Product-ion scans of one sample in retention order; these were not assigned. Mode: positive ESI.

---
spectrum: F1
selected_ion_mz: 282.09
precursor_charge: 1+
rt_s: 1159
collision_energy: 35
mass: [68.23, 73.49, 78.05, 84.48, 84.49, 85.15, 93.61, 95.31, 97.40, 98.14, 99.13, 100.07, 101.35, 102.48, 103.87, 105.12, 108.12, 109.76, 119.73, 129.88, 133.11, 139.84, 156.92, 185.04, 193.17, 197.82, 199.11, 205.60, 214.99, 219.51, 233.94, 241.30, 244.76, 249.85, 264.44, 282.09]
int: [5.7, 5.8, 4.4, 6.0, 5.7, 6.5, 6.3, 7.0, 5.4, 5.3, 4.3, 4.6, 6.5, 6.8, 5.8, 5.2, 5.0, 6.9, 6.8, 5.2, 4.3, 5.3, 4.7, 15.1, 4.5, 4.8, 4.9, 7.0, 4.9, 5.7, 5.9, 4.8, 5.0, 4.5, 7.5, 100.0]

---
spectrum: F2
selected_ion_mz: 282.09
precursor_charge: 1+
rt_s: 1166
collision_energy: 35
mass: [70.38, 72.85, 77.32, 82.50, 82.66, 91.06, 108.14, 109.46, 115.01, 115.01, 121.82, 122.85, 123.12, 124.48, 140.15, 151.20, 152.16, 154.72, 154.73, 158.85, 167.01, 171.69, 177.46, 185.88, 192.10, 196.17, 199.51, 207.78, 209.36, 223.52, 228.15, 244.90, 244.93, 250.82, 267.97, 277.12]
int: [72.1, 75.1, 67.7, 68.9, 80.0, 57.7, 60.5, 89.4, 56.6, 57.1, 79.5, 81.3, 68.7, 79.5, 75.0, 90.2, 55.8, 73.4, 71.3, 64.0, 73.4, 78.3, 91.7, 68.5, 57.2, 57.7, 83.7, 81.4, 69.8, 100.0, 71.7, 65.7, 59.1, 57.3, 63.7, 61.9]

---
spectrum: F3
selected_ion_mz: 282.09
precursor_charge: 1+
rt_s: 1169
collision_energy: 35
mass: [69.82, 72.34, 74.13, 77.11, 78.52, 82.10, 84.94, 85.33, 87.74, 89.25, 95.03, 103.75, 103.97, 109.99, 113.43, 118.35, 122.15, 130.99, 134.13, 137.72, 143.16, 152.74, 168.95, 185.04, 185.92, 197.68, 204.34, 215.47, 219.55, 230.87, 234.23, 260.06, 265.16, 269.32, 273.77, 275.13]
int: [93.5, 79.3, 94.7, 94.2, 98.3, 81.3, 72.0, 78.2, 82.0, 82.5, 79.3, 100.0, 71.9, 89.2, 85.2, 77.7, 73.8, 75.8, 74.5, 77.2, 89.0, 91.5, 67.4, 99.8, 70.0, 95.6, 99.8, 91.4, 96.0, 83.3, 77.8, 67.8, 88.4, 98.5, 67.5, 92.6]

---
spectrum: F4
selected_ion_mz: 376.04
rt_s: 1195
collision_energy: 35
mass: [154.00, 308.00, 308.00, 359.12]
int: [4.7, 19.4, 100.0, 2.4]

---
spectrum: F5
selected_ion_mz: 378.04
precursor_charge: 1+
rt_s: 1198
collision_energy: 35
mass: [103.33, 155.00, 310.00]
int: [2.0, 9.4, 100.0]

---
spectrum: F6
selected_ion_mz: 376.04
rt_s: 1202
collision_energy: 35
mass: [154.00, 308.00, 308.00]
int: [4.1, 19.3, 100.0]

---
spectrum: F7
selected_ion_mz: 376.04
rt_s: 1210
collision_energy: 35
mass: [154.00, 308.00, 308.00]
int: [4.3, 19.2, 100.0]

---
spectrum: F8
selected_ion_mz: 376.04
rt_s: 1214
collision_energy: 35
mass: [154.00, 308.00, 308.00]
int: [4.3, 19.6, 100.0]

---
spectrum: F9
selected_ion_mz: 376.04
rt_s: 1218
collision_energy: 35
mass: [154.00, 308.00, 308.00]
int: [4.2, 18.8, 100.0]

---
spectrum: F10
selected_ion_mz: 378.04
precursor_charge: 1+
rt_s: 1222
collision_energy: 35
mass: [103.33, 155.00, 310.00]
int: [2.0, 9.3, 100.0]

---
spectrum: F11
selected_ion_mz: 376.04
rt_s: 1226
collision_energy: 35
mass: [154.00, 308.00, 308.00]
int: [4.1, 19.3, 100.0]

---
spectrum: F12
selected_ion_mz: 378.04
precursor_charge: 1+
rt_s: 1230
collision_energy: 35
mass: [103.33, 154.00, 154.50, 155.00, 308.00, 308.00, 309.00, 309.00, 310.00]
int: [3.6, 8.9, 6.0, 17.3, 17.9, 38.5, 13.7, 28.8, 100.0]

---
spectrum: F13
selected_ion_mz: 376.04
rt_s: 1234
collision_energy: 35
mass: [154.00, 308.00, 308.00]
int: [4.7, 20.2, 100.0]

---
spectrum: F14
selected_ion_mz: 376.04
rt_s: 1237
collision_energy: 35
mass: [154.00, 223.52, 308.00, 308.00]
int: [4.0, 2.0, 17.9, 100.0]

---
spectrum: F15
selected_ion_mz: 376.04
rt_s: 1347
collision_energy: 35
mass: [154.00, 308.00, 308.00]
int: [4.7, 19.3, 100.0]

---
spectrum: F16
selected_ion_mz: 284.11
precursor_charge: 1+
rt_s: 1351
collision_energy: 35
mass: [85.70, 92.52, 128.55, 185.04, 212.05, 257.10, 257.10, 284.11]
int: [3.8, 2.4, 16.0, 12.1, 2.1, 41.3, 100.0, 30.9]

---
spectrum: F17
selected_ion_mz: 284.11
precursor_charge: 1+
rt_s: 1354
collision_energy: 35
mass: [85.70, 128.55, 150.96, 185.04, 207.49, 257.10, 257.10, 258.10]
int: [2.3, 5.5, 2.2, 9.6, 2.0, 24.5, 100.0, 3.6]

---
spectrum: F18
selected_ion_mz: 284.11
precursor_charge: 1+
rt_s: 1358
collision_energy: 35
mass: [85.70, 92.52, 128.55, 185.04, 257.10, 257.10, 284.11, 284.11]
int: [2.6, 2.1, 11.8, 10.6, 35.6, 100.0, 3.2, 25.0]

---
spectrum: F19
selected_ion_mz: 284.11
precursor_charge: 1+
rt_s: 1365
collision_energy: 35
mass: [85.70, 128.55, 185.04, 257.10, 257.10, 284.11]
int: [2.0, 8.7, 8.1, 28.8, 100.0, 2.5]

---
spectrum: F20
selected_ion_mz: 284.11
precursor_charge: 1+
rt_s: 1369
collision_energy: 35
mass: [85.70, 128.55, 185.04, 257.10, 257.10, 284.11]
int: [2.6, 11.5, 11.7, 35.2, 100.0, 5.6]

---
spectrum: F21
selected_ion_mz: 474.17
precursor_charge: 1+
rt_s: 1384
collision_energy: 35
mass: [163.56, 228.08, 228.08, 327.12, 327.12, 345.13, 345.13, 428.17, 430.18, 456.16, 456.16]
int: [3.1, 3.0, 5.1, 13.2, 65.5, 4.9, 33.8, 5.7, 3.4, 17.1, 100.0]

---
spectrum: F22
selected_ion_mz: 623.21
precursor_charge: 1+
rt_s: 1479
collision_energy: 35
mass: [175.68, 181.76, 185.03, 188.07, 190.07, 190.16, 201.57, 205.10, 205.10, 216.37, 223.56, 225.43, 229.75, 260.81, 261.84, 286.59, 333.33, 344.89, 365.09, 367.60, 383.10, 384.27, 384.61, 419.11, 419.12, 420.12, 428.47, 448.76, 448.79, 448.80, 453.15, 464.05, 466.71, 493.83, 548.57, 565.42]
int: [13.1, 13.2, 16.4, 35.1, 16.6, 16.8, 17.5, 35.7, 100.0, 19.5, 14.2, 20.5, 12.4, 16.1, 13.5, 15.1, 18.2, 12.6, 16.2, 17.5, 54.4, 21.0, 19.9, 15.2, 77.1, 13.9, 12.4, 12.7, 12.5, 12.8, 45.7, 18.0, 14.9, 12.3, 21.2, 23.1]

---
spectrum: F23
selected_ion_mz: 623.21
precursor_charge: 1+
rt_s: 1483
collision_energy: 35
mass: [167.03, 168.03, 168.46, 169.92, 172.65, 177.84, 188.07, 190.80, 200.85, 205.10, 226.59, 232.92, 238.82, 257.82, 273.86, 276.02, 291.99, 311.73, 354.32, 354.74, 358.10, 383.10, 419.11, 419.12, 438.50, 453.15, 468.29, 472.33, 482.56, 485.95, 486.28, 499.63, 507.94, 507.99, 556.32, 558.00]
int: [17.0, 25.4, 19.3, 19.6, 14.7, 24.1, 35.0, 16.7, 15.7, 100.0, 15.5, 21.5, 14.5, 14.5, 19.1, 22.5, 20.6, 18.0, 15.8, 14.4, 23.0, 54.4, 17.2, 90.6, 17.3, 52.6, 16.9, 21.9, 15.0, 15.0, 17.7, 14.8, 18.1, 18.9, 15.5, 18.5]

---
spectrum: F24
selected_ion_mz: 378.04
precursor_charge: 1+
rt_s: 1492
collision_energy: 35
mass: [102.67, 103.33, 154.00, 154.50, 155.00, 308.00, 309.00, 310.00]
int: [3.5, 3.2, 16.6, 10.2, 16.6, 88.6, 52.6, 100.0]

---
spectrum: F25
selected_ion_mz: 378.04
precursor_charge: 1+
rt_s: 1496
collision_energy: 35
mass: [102.67, 103.00, 103.33, 154.00, 154.50, 155.00, 308.00, 308.00, 309.00, 309.00, 309.99, 310.00]
int: [3.4, 2.4, 3.8, 14.6, 11.5, 18.2, 35.3, 76.3, 30.0, 67.8, 41.5, 100.0]

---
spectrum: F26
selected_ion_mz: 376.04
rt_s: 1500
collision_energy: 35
mass: [154.00, 308.00, 308.00, 357.11]
int: [4.9, 19.6, 100.0, 2.2]

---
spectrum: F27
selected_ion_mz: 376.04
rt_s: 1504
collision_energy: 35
mass: [154.00, 308.00, 308.00]
int: [4.0, 18.7, 100.0]

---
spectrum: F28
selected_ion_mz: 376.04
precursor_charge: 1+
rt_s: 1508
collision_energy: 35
mass: [102.67, 154.00, 308.00]
int: [3.0, 15.4, 100.0]

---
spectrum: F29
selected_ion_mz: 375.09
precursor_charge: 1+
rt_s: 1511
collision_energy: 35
mass: [90.37, 96.49, 100.89, 102.40, 102.71, 105.22, 105.31, 108.48, 111.14, 115.39, 115.92, 116.76, 128.04, 128.23, 139.30, 141.13, 156.16, 177.01, 187.29, 198.91, 203.36, 223.51, 223.68, 229.13, 229.50, 231.05, 235.13, 269.99, 281.17, 289.09, 289.09, 291.31, 294.09, 313.68, 339.07, 348.15]
int: [17.7, 18.3, 15.9, 20.9, 16.7, 19.6, 22.7, 19.4, 18.2, 17.5, 16.7, 22.4, 19.1, 22.4, 19.5, 19.1, 20.8, 17.6, 17.9, 15.8, 19.1, 25.7, 20.8, 16.3, 20.4, 45.4, 16.4, 19.5, 16.1, 25.2, 65.5, 17.4, 16.7, 19.8, 100.0, 23.3]

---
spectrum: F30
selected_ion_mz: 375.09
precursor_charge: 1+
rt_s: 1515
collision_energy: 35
mass: [90.03, 90.73, 93.52, 103.45, 104.47, 105.05, 106.91, 108.10, 109.20, 118.58, 119.78, 137.49, 140.16, 140.41, 141.53, 173.21, 176.49, 178.97, 211.96, 223.51, 231.05, 231.05, 242.04, 244.46, 248.96, 249.55, 276.63, 284.66, 289.09, 289.09, 312.04, 314.94, 328.72, 339.07, 339.07, 357.16]
int: [13.5, 12.7, 15.3, 12.7, 14.3, 11.1, 11.2, 11.4, 15.3, 12.5, 15.5, 15.6, 14.9, 15.8, 13.1, 18.9, 13.5, 12.8, 12.9, 19.1, 19.2, 48.1, 15.6, 13.9, 13.8, 17.7, 20.6, 15.6, 17.6, 77.1, 11.2, 11.4, 13.8, 12.7, 100.0, 13.5]

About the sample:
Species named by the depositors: Lotus japonicus
Mass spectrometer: LTQ-FT (Thermo Fisher Scientific)
Sample: ecotype: MG-20; organism: Lotus japonicus; tissue: stem
Study: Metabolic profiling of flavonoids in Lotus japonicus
